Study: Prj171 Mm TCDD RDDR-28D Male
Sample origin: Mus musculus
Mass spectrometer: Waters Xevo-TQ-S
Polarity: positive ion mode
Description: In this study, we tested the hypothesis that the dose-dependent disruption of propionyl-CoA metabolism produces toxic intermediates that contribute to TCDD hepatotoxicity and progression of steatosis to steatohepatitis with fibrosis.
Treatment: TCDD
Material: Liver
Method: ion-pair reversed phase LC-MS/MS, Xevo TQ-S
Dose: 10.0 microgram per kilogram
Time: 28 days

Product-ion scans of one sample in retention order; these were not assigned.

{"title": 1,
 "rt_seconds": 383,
 "peaks": [[150.1000, 100], [156.1000, 37], [194.0000, 3]]}

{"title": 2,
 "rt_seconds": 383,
 "peaks": [[150.1000, 100], [156.1000, 50], [194.0000, 5]]}

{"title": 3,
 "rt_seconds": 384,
 "peaks": [[150.1000, 100], [156.1000, 52], [194.0000, 5]]}

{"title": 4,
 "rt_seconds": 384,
 "peaks": [[150.1000, 100], [156.1000, 48], [194.0000, 6]]}

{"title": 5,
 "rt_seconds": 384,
 "peaks": [[150.1000, 100], [156.1000, 71], [194.0000, 6], [208.0000, 3]]}

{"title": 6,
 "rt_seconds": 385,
 "peaks": [[150.1000, 100], [156.1000, 48], [194.0000, 5]]}

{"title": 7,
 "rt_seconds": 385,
 "peaks": [[150.1000, 100], [156.1000, 54], [194.0000, 8]]}

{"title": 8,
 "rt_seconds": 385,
 "peaks": [[150.1000, 100], [156.1000, 62], [194.0000, 4]]}

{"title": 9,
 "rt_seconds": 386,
 "peaks": [[150.1000, 100], [156.1000, 54], [194.0000, 5]]}

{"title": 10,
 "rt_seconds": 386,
 "peaks": [[150.1000, 100], [156.1000, 56], [194.0000, 8]]}

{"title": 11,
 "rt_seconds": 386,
 "peaks": [[150.1000, 100], [156.1000, 63], [194.0000, 10]]}

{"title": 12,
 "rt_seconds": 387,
 "peaks": [[150.1000, 100], [156.1000, 58], [194.0000, 7], [208.0000, 5]]}
